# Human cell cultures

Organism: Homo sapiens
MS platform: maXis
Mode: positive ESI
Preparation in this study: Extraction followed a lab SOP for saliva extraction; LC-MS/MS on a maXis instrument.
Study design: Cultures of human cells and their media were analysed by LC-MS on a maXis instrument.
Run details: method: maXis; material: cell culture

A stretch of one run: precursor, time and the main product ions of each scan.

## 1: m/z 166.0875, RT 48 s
120.0809:100 120.5600:4 121.0862:15 166.0847:87

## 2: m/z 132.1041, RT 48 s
86.0975:100 132.1064:87

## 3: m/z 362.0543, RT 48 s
142.9411:15 149.0211:5 220.1125:7 228.8913:14 241.1127:7 242.1000:100 243.1009:36 311.9468:10 320.9313:6 325.2748:5 360.2116:8

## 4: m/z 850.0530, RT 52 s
138.0668:6 222.9887:5 228.9043:3 238.9528:4 272.9421:2 288.0045:3 299.9422:4 312.8393:4 342.9358:4 351.8834:3 357.9472:3 360.9273:3 419.9883:4 432.9211:3 461.9628:3 489.8826:4 523.9605:6 533.7130:3 543.9769:3 563.9659:4 595.4806:4 617.8405:4 620.6194:3 622.7358:3 624.7432:3 646.8579:4 655.9811:5 675.9757:11 695.9974:4 700.1594:3 795.7535:4 808.0023:100 808.9911:11 809.9785:6 812.2819:3 850.0432:31

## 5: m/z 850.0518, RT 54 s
226.9201:6 228.9096:7 230.9278:9 231.9099:8 246.9128:4 252.9325:6 297.9341:6 339.9481:6 408.9562:4 411.9431:5 431.9529:8 432.9201:7 451.9408:4 460.7747:6 469.9686:4 502.0010:3 502.8418:3 523.7907:5 564.0129:4 564.9609:6 622.8789:7 639.8329:8 653.6452:7 655.9718:6 675.9680:6 676.0147:5 677.9636:5 681.6180:5 767.2754:6 769.5519:3 787.4850:4 808.0016:100 808.9466:4 809.0049:20 809.0281:22 850.0421:20

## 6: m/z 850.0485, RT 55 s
161.0330:9 227.0762:10 250.9012:3 257.9511:10 291.8722:6 297.9319:6 319.9336:10 320.9109:3 340.9495:6 368.9651:10 388.0156:5 403.8201:9 411.9644:8 425.9248:10 440.0028:14 460.9908:6 501.0097:14 543.9692:8 563.9797:13 576.7064:6 583.9736:5 619.7868:6 635.9404:5 636.9754:8 655.9537:7 676.0183:8 676.9624:4 693.9909:2 806.7487:4 807.7435:4 808.0001:100 808.1998:3 809.0211:25 809.7930:6 810.0153:6 850.0550:48

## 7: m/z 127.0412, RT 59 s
99.0401:2 108.9969:12 127.0399:100

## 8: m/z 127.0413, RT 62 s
84.9608:37 100.0684:27 127.0407:100

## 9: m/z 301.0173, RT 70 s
102.0941:20 185.0811:16 221.0563:100 222.0676:14 223.0590:33 265.1004:16 274.8997:11 284.1455:5 301.0132:37

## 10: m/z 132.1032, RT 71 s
86.0976:100 130.0728:15 132.1042:97

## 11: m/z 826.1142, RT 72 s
147.0892:22 188.0702:50 205.0956:32 206.0964:12 212.9141:20 246.0494:10 248.9813:16 269.9370:14 376.8143:20 383.8568:8 400.8885:10 471.9704:2 472.0829:3 475.9209:3 506.1038:14 530.9122:8 540.0070:25 622.0290:100 623.0233:43 656.0433:15 689.9796:15 750.4250:3 823.0062:7

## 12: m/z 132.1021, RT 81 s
86.0526:28 86.0980:70 113.0624:24 113.9690:16 132.1002:100

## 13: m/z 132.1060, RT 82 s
86.0999:22 99.0194:14 114.0650:5 132.1036:100

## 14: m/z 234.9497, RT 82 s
101.0581:19 113.9628:100 115.9654:11 130.0477:19 131.9763:22 154.9924:22 170.0613:19 188.0787:18 191.1328:12 195.9586:15 211.9301:59 229.9372:15 230.9498:6 231.9888:17

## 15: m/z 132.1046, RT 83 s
86.1001:43 113.9610:14 132.1036:100

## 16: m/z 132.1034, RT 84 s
113.9645:19 132.1027:100

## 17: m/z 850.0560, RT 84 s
92.0287:7 216.9531:4 236.9610:6 237.9454:5 237.9652:4 246.9283:7 249.8996:5 376.8213:6 388.9776:7 394.7772:4 411.0089:5 413.9650:10 431.9362:9 456.8073:4 485.7784:5 493.9615:5 503.0321:7 504.7987:4 519.7918:10 523.9531:7 543.9524:5 544.9673:5 564.9709:6 574.7477:9 618.9021:4 620.8477:4 635.9773:5 637.8375:6 641.7966:5 655.9598:5 675.9771:20 677.9629:8 808.0026:100 809.0006:17 809.9899:3 810.0529:6

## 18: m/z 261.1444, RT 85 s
86.0979:71 109.0653:51 132.0976:89 143.1411:92 190.9875:48 191.2151:44 213.9738:47 242.9616:16 244.1208:100

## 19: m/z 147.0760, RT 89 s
79.8743:13 99.9510:15 101.0012:34 130.0795:10 147.0753:100

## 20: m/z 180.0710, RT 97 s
99.0089:26 105.0313:100 105.0788:19 106.0483:6 153.0652:16 153.1431:13 159.1321:5

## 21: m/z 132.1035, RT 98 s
86.0968:40 113.9599:16 132.1062:100

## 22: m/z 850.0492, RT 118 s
98.0583:6 133.1118:7 229.9274:4 293.8226:5 319.9316:6 357.9470:5 359.9515:4 408.7751:4 423.9398:4 426.7595:4 451.9544:8 452.9362:5 461.9919:4 506.7720:4 515.9559:4 521.8502:4 535.8289:5 555.7024:4 569.8755:5 581.9897:5 583.9730:9 604.9838:4 628.7173:4 637.7478:4 655.9818:4 675.9713:7 677.0165:4 733.6954:4 773.6808:4 775.9545:4 808.0018:100 808.9831:6 809.0198:20 810.0295:6 846.7297:4 850.0424:51

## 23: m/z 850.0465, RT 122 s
175.9930:3 197.0956:5 246.9247:6 248.9140:6 250.9066:5 255.9837:5 289.9460:4 291.9400:11 312.9229:6 317.9411:3 321.8233:5 321.9307:3 408.8078:5 418.9357:5 503.1261:3 523.9495:4 543.9665:7 546.0574:5 569.6990:3 583.9646:5 593.0284:5 617.7625:3 617.8564:5 625.3198:6 628.6590:4 637.8005:4 641.7576:4 651.0451:5 675.9709:11 678.9565:5 807.9114:8 808.0004:100 808.8251:4 808.9961:12 809.0311:8 850.0461:53

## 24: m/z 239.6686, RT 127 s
95.0504:22 96.8774:11 103.0564:30 118.0880:31 126.0885:22 135.9698:29 139.1353:15 142.0844:32 150.0646:19 157.0697:25 157.1315:100 160.0943:21 180.0882:22 196.0374:14 208.0746:20

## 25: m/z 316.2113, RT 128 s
102.0937:28 119.0822:16 136.9304:15 213.1143:21 213.9639:11 236.9754:12 237.0424:5 273.0703:15 316.2110:100

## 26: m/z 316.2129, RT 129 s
102.0919:48 121.0229:11 123.1229:9 311.9446:3 316.2095:100

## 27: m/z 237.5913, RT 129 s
85.0320:18 106.0638:18 110.0603:15 120.0453:17 122.0336:13 130.0521:33 137.0433:13 148.0600:26 150.0669:100 154.9286:16 155.0623:17 156.9939:14 157.1366:19 164.0642:55 164.9206:12 166.0763:13 172.9409:13 177.1293:11 214.1046:17

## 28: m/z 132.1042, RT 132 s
86.0965:50 112.0216:10 113.9603:13 120.0273:17 132.1043:100

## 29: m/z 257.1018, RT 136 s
85.1036:100 139.1504:82 142.9462:62 163.0796:56 183.9172:69 217.9812:74 238.9685:86

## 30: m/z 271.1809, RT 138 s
111.0777:16 123.1143:13 140.1417:12 143.0960:21 156.0108:100 203.1126:27 224.1576:29 258.1666:12 271.1811:17

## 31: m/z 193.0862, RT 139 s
120.0820:25 153.0906:100 191.1365:78

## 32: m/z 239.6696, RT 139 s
100.0782:70 118.0990:59 139.1251:78 142.0891:42 157.1425:74 158.1276:60 160.1012:100 163.1064:55 164.1118:47 179.0938:66 238.1158:46

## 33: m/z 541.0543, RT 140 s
156.0070:47 250.0602:18 271.0381:100 272.0357:38 273.0310:22 329.9678:21 358.9513:13 362.1637:3 364.6646:11 410.8021:21 444.9711:22 501.4861:45 507.4918:54

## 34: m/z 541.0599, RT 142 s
96.0016:6 108.0469:6 156.0111:24 259.0476:4 271.0318:100 272.0315:15 272.9978:3 273.0263:10 274.9982:3 275.8690:2 402.8100:5 440.9139:5 458.1197:5 461.9130:2 462.8936:4 470.2445:5 495.7036:5 498.4921:8 507.9917:4

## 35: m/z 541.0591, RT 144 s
92.0528:1 108.0447:3 156.0131:20 157.0114:2 177.9743:1 270.9742:1 271.0318:100 272.0354:10 272.9812:1 273.0310:8 498.9848:2

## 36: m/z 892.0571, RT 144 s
146.0630:4 156.0110:8 167.0372:5 267.9453:4 268.9887:5 271.0334:37 271.9834:6 272.0325:7 273.1031:4 292.9293:4 309.0204:3 322.1121:4 368.9464:4 389.8303:7 393.9806:5 394.8332:4 394.9565:4 475.9888:12 478.0014:8 502.8633:4 510.0430:6 526.8311:3 526.9001:7 540.0280:8 558.0348:8 559.0147:5 564.8209:4 594.9567:5 622.0280:100 623.0389:13 638.1489:4 655.0106:4 676.8299:4 707.8190:5 712.7562:4 873.8820:7

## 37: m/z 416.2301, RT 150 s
102.0924:7 123.1167:9 159.0597:4 176.1018:6 202.1058:7 216.1251:42 217.1251:8 228.1196:9 242.1342:8 336.9169:4 399.1513:6 416.2301:100

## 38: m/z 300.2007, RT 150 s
100.0756:54 102.0898:32 106.0499:32 159.0590:33 159.8285:8 193.1447:42 202.1100:56 216.1290:31 218.1245:13 228.1235:29 300.2019:100

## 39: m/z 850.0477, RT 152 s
216.9496:7 226.1081:7 227.1009:7 248.9252:11 291.9345:5 319.9408:5 339.9213:7 341.9102:6 391.8080:6 392.8018:7 403.9223:9 411.9387:6 431.9473:5 436.7397:4 450.0564:6 460.9688:5 475.9004:4 485.7471:4 496.7646:5 502.9974:5 523.9688:4 563.9583:4 564.9683:4 622.0222:12 635.9756:7 655.3218:7 655.9648:11 675.9656:21 676.9925:4 677.9816:5 731.7175:5 807.8754:4 808.0045:100 809.0016:32 812.8085:3 850.0588:24

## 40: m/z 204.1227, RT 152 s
88.9553:22 114.9548:33 127.1079:27 145.0878:19 158.1172:45 186.1109:47 204.1232:100
